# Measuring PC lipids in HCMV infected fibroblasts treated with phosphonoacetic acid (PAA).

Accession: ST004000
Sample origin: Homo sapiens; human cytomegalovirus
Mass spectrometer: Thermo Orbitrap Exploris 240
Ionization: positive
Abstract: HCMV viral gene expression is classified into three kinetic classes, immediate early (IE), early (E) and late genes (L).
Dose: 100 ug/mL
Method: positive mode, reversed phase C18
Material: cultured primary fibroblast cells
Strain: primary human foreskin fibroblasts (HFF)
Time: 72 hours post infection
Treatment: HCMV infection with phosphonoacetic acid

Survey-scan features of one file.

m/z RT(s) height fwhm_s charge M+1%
513.8424 11 7.2e5 3 - -
335.1060 99 7.0e5 25 - -
431.0947 104 8.6e5 29 1 28
231.0350 117 1.7e6 35 - -
217.0194 117 1.3e6 28 1 4
319.0331 118 1.4e6 30 - -
213.0245 118 1.2e6 34 1 5
305.0174 120 1.1e6 33 - -
333.0488 121 1.0e6 27 1 16
291.0018 123 9.0e5 30 - -
347.0644 124 1.9e6 22 1 15
375.0957 124 1.1e6 22 - -
304.2998 128 2.8e6 34 1 24
361.0801 135 9.1e5 21 1 18
273.0910 153 1.3e6 36 1 20
513.8424 193 1.8e6 4 1 16
485.8111 193 1.0e6 4 1 12
332.3312 194 1.0e6 54 - -
513.8423 223 5.9e6 5 - -
485.8112 223 3.0e6 5 - -
470.8116 223 1.9e6 10 - -
471.7957 223 1.9e6 9 - -
467.8370 223 1.7e6 6 - -
502.2927 258 8.0e5 23 1 30
315.1743 265 1.4e6 15 1 24
496.3396 278 6.3e6 14 1 27
480.3083 280 9.7e5 18 1 23
522.3551 281 4.6e6 20 - -
523.3586 284 1.4e6 19 1 16
355.2819 290 9.3e5 11 1 21
311.0980 294 7.9e5 9 - -
385.3465 299 9.3e5 7 1 29
256.2634 302 2.1e7 30 1 17
482.3241 308 1.6e6 8 1 26
353.2662 310 2.2e7 8 1 21
313.2737 310 7.9e6 8 1 21
331.2843 310 5.5e6 8 1 22
524.3708 310 5.1e6 9 1 29
683.5432 310 1.6e6 6 1 45
348.3108 310 1.1e6 8 1 21
369.2401 311 1.1e6 9 1 24
282.2791 313 2.9e6 7 1 18
413.3237 320 8.8e6 6 1 23
391.3418 320 1.9e6 6 1 23
492.4620 320 1.0e6 6 1 30
450.4152 320 1.0e6 6 1 28
408.3683 320 7.4e5 6 1 25
367.2818 325 1.1e6 7 1 25
439.3392 326 1.6e6 7 1 25
455.3342 328 3.6e6 5 1 25
311.0980 328 1.5e6 6 - -
415.3417 329 9.7e5 5 1 30
237.0792 331 8.0e5 6 - -
434.1695 331 7.8e5 6 1 37
339.2869 332 5.9e6 6 1 19
317.3050 332 1.3e6 6 1 24
729.5637 333 1.0e6 7 1 51
284.2947 334 2.6e7 9 1 19
306.2767 334 7.8e5 12 1 25
365.3024 337 2.8e6 6 1 28
418.3890 338 1.6e6 5 - -
460.4358 338 1.1e6 5 - -
343.3207 338 8.6e5 6 - -
869.5635 338 7.2e5 4 - -
381.2975 339 9.8e7 6 1 23
341.3049 339 5.6e7 6 1 23
359.3155 339 4.4e7 6 1 23
739.6055 339 2.4e7 6 1 53
747.5915 339 1.7e7 4 1 41
376.3421 339 1.4e7 6 1 31
771.5743 339 1.3e7 8 1 48
746.5950 339 4.5e6 4 - -
397.2714 339 4.0e6 6 1 19
763.5653 339 3.1e6 4 1 37
285.2787 339 2.9e6 5 - -
769.6470 339 2.9e6 5 1 43
267.2681 339 1.7e6 6 - -
517.2720 339 1.4e6 6 1 43
406.3287 339 7.4e5 7 - -
413.2661 341 2.5e7 36 - -
414.2695 345 6.7e6 36 1 18
490.3889 345 7.5e5 31 - -
806.5527 349 9.0e5 19 - -
803.5429 350 2.3e7 24 - -
819.5169 350 2.7e6 24 1 49
429.2401 352 6.5e6 31 - -
506.3837 354 1.6e6 34 - -
436.3419 354 7.6e5 27 - -
371.3155 356 2.3e6 25 1 31
462.2007 356 8.6e5 5 - -
280.1623 357 1.4e6 30 - -
757.5954 357 1.0e6 4 1 66
430.2434 358 1.9e6 31 - -
367.3182 358 1.2e6 5 - -
776.2323 358 8.3e5 4 - -
492.4045 359 6.4e7 34 1 31
391.2842 360 1.6e8 29 1 27
478.3889 360 5.2e7 33 1 32
450.3576 360 4.0e7 32 1 32
464.3732 360 2.8e7 32 1 31
